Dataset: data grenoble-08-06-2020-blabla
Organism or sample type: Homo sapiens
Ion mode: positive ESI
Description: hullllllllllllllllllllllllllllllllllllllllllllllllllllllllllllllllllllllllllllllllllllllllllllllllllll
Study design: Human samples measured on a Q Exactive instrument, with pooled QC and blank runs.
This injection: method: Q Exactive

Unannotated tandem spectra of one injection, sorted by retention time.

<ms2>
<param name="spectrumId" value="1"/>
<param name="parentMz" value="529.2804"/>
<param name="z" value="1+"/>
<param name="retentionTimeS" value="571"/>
<mz>161.135 255.213 333.134 335.152 355.136 389.163 402.168 405.157 406.203 407.169 409.189 411.204 427.199 429.215 441.178 447.225 450.215 452.234 465.237 483.246 488.253 506.261</mz>
<I>41 130 44 102 46 74 43 46 76 136 325 1000 218 901 68 546 41 148 646 87 758 288</I>
</ms2>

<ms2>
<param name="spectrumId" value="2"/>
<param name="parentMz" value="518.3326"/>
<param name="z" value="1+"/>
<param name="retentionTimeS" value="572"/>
<mz>60.083 71.075 86.098 104.109 125.002 184.076 518.332</mz>
<I>144 46 397 709 220 771 1000</I>
</ms2>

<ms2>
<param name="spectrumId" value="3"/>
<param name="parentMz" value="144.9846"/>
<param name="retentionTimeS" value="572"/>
<mz>62.931 71.051 99.046 103.958 121.968 127.041 144.985</mz>
<I>280 60 189 58 1000 60 158</I>
</ms2>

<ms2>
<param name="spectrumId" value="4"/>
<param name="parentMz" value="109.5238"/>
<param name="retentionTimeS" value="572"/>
<mz>78.001 86.008 87.006 96.011</mz>
<I>86 52 1000 118</I>
</ms2>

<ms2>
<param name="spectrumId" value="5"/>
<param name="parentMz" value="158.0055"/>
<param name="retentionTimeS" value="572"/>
<mz>78.999 97.010 106.994 120.026 125.005 130.010 148.021</mz>
<I>115 453 263 71 1000 53 172</I>
</ms2>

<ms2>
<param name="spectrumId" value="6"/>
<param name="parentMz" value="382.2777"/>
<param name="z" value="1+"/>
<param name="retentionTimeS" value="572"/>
<mz>55.056 56.051 57.072 60.046 67.056 69.072 70.067 81.072 83.087 95.088 97.103 109.103 266.288 284.299 364.266 382.277</mz>
<I>55 28 47 23 54 66 53 82 59 81 40 42 244 585 66 1000</I>
</ms2>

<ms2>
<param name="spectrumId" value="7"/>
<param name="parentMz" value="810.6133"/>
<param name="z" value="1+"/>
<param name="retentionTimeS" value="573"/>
<mz>60.083 71.075 86.098 125.002 184.076 810.612</mz>
<I>76 44 408 240 1000 609</I>
</ms2>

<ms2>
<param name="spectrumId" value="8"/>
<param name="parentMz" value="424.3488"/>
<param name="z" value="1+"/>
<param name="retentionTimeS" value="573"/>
<mz>55.056 60.083 69.072 85.030 424.348</mz>
<I>59 134 77 1000 949</I>
</ms2>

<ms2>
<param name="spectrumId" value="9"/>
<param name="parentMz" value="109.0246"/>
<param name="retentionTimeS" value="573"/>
<mz>75.000 77.003 86.008 87.006 95.014 96.011 98.015 109.025</mz>
<I>49 90 1000 482 178 63 124 57</I>
</ms2>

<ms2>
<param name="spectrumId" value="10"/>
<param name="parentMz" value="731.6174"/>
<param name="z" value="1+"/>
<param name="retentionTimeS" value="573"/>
<mz>60.083 86.098 125.002 184.076 731.620</mz>
<I>79 355 231 1000 489</I>
</ms2>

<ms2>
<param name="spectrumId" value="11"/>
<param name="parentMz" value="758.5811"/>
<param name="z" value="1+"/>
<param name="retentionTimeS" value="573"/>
<mz>60.083 86.098 125.002 184.076 758.581</mz>
<I>84 347 218 1000 694</I>
</ms2>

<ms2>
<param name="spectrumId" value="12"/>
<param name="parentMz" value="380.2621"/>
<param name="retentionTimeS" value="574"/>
<mz>67.056 79.056 81.072 82.067 93.072 96.083 247.246 264.273 362.251 380.262</mz>
<I>45 55 41 259 63 55 62 1000 67 156</I>
</ms2>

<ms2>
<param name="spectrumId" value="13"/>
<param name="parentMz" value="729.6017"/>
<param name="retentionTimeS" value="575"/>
<mz>60.083 86.098 125.002 184.076 729.602</mz>
<I>78 365 236 1000 596</I>
</ms2>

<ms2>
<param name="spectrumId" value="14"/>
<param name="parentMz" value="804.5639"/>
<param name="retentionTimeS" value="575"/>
<mz>55.056 56.051 57.072 60.083 67.056 69.072 71.075 71.088 79.056 81.072 83.087 84.083 85.103 86.098 91.056 93.072 95.087 97.103 104.109 105.072 109.103 119.088 125.002 129.104 146.984 184.076 256.008 313.279 489.249 621.494 804.564</mz>
<I>19 22 56 16 42 19 58 41 24 42 21 19 24 319 60 24 51 14 22 24 14 23 51 14 299 162 17 25 16 39 1000</I>
</ms2>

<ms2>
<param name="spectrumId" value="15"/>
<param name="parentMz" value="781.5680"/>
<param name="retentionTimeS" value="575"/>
<mz>57.072 60.083 67.056 71.075 81.072 86.098 87.102 95.087 98.986 104.109 125.002 146.984 184.076 185.080 781.566</mz>
<I>32 64 44 59 47 421 43 45 29 35 192 176 705 75 1000</I>
</ms2>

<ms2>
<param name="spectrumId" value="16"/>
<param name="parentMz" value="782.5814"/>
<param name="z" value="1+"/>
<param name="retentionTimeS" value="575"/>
<mz>60.083 71.075 86.098 125.002 184.076 782.581</mz>
<I>87 43 407 253 1000 671</I>
</ms2>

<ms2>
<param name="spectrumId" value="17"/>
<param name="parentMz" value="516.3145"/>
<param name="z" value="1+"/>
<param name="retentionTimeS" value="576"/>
<mz>60.083 71.075 86.098 104.109 146.984 311.263 457.239 516.314</mz>
<I>34 27 153 607 168 93 205 1000</I>
</ms2>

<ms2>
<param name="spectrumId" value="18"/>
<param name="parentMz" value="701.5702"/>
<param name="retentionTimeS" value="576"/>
<mz>60.083 86.098 125.002 184.076 701.570</mz>
<I>79 349 227 1000 574</I>
</ms2>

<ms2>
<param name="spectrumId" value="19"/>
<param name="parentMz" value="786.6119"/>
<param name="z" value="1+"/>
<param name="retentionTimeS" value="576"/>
<mz>60.083 71.075 86.098 125.002 184.076 185.080 786.609</mz>
<I>82 41 383 239 1000 51 600</I>
</ms2>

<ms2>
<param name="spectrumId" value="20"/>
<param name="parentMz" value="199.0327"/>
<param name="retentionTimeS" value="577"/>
<mz>74.098 78.999 97.010 100.078 106.994 125.005 128.953 130.010 146.964 148.021 158.005 158.964 176.016</mz>
<I>178 94 216 44 388 1000 89 70 69 110 421 42 384</I>
</ms2>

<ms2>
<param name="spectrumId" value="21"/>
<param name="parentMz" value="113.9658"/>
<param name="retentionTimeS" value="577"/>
<mz>68.051 69.072 70.067 71.031 72.046 72.939 86.062 86.073 90.950 91.003 96.083 100.008 104.084 108.960 113.966</mz>
<I>360 40 43 40 60 1000 102 390 414 245 48 72 65 114 204</I>
</ms2>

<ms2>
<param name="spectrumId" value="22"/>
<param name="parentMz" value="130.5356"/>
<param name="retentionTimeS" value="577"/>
<mz>67.937 71.931 78.999 84.046 84.083 85.009 85.086 88.006 94.014 97.010 108.025 120.026 125.963 126.974</mz>
<I>50 46 87 410 588 284 48 41 66 1000 207 362 40 44</I>
</ms2>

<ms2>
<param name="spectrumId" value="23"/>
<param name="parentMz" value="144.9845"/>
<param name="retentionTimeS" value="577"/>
<mz>62.931 71.051 99.046 103.957 121.968 127.041 144.984</mz>
<I>278 56 216 54 1000 55 170</I>
</ms2>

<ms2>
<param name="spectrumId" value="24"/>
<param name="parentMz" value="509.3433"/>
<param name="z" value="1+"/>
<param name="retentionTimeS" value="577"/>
<mz>60.083 86.098 125.002 184.076 509.343</mz>
<I>90 402 245 1000 628</I>
</ms2>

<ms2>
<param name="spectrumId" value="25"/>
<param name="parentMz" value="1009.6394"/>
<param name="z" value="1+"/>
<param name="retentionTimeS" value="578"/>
<mz>60.083 71.075 86.098 104.109 146.984 311.262 457.239 516.313 1009.638</mz>
<I>71 50 266 1000 194 85 586 46 894</I>
</ms2>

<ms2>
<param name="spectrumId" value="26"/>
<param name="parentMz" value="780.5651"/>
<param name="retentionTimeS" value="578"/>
<mz>60.083 67.056 71.075 81.072 86.098 95.088 104.109 125.002 146.984 184.076 780.564</mz>
<I>79 46 60 42 440 45 51 212 164 843 1000</I>
</ms2>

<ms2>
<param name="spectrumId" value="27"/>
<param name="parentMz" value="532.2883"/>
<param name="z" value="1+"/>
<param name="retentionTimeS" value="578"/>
<mz>60.083 71.075 86.098 104.109 532.287</mz>
<I>38 34 194 562 1000</I>
</ms2>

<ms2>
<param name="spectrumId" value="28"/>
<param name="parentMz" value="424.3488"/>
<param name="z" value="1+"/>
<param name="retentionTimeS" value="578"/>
<mz>55.056 60.083 67.056 69.072 85.030 424.348</mz>
<I>62 130 40 71 989 1000</I>
</ms2>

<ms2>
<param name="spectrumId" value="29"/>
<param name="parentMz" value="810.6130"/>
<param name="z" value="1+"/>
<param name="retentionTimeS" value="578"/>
<mz>60.083 71.075 86.098 125.002 184.076 810.612</mz>
<I>90 43 397 247 1000 577</I>
</ms2>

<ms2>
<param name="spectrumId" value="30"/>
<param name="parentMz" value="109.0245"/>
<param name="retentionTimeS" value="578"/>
<mz>77.003 78.001 86.008 87.006 95.014 96.011 98.016 109.025</mz>
<I>75 46 1000 625 136 78 104 44</I>
</ms2>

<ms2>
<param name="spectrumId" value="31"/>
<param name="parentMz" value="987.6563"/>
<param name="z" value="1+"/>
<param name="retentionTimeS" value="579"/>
<mz>60.083 71.075 86.098 104.109 125.002 184.076 476.321 494.332 987.656</mz>
<I>136 42 379 899 171 1000 56 50 720</I>
</ms2>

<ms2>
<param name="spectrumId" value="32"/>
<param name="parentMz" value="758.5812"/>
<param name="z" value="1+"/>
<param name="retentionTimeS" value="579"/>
<mz>60.083 86.098 125.002 184.076 758.581</mz>
<I>81 351 236 1000 652</I>
</ms2>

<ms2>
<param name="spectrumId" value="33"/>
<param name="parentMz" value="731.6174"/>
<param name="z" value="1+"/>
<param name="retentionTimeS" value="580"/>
<mz>60.083 86.098 125.002 184.076 731.619</mz>
<I>82 368 233 1000 507</I>
</ms2>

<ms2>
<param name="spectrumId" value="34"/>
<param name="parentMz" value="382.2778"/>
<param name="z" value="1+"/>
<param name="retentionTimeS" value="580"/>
<mz>55.056 56.051 57.071 60.046 67.056 69.072 70.067 81.072 83.087 95.087 97.103 109.103 266.289 284.299 364.266 382.277</mz>
<I>50 34 25 32 63 83 53 93 46 87 31 32 240 597 47 1000</I>
</ms2>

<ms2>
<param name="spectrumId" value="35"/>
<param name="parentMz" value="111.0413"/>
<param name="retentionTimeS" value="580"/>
<mz>78.001 87.006 88.006 96.011 97.012 99.016 106.017</mz>
<I>55 845 1000 85 835 223 56</I>
</ms2>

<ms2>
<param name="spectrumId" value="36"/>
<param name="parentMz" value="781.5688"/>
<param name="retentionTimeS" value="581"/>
<mz>57.072 60.083 67.056 71.075 81.072 86.098 87.102 95.088 104.109 125.002 146.984 184.076 185.080 781.566</mz>
<I>38 74 47 50 41 387 39 34 39 188 189 682 64 1000</I>
</ms2>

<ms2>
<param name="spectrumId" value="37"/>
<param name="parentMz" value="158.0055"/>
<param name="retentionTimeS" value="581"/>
<mz>78.999 97.010 106.994 112.114 120.026 125.005 130.010 148.021</mz>
<I>129 415 261 44 53 1000 61 173</I>
</ms2>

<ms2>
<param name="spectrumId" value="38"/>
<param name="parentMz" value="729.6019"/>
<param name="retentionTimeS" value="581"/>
<mz>60.083 86.098 125.002 184.076 729.602</mz>
<I>86 352 232 1000 500</I>
</ms2>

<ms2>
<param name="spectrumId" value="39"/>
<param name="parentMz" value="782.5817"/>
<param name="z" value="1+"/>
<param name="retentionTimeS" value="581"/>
<mz>60.083 71.075 86.098 125.002 184.076 782.581</mz>
<I>84 44 410 241 1000 656</I>
</ms2>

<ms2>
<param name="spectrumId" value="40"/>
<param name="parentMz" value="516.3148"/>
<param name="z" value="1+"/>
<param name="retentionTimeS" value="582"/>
<mz>60.083 71.075 86.098 104.109 146.984 311.263 457.239 516.314</mz>
<I>35 29 169 624 152 92 226 1000</I>
</ms2>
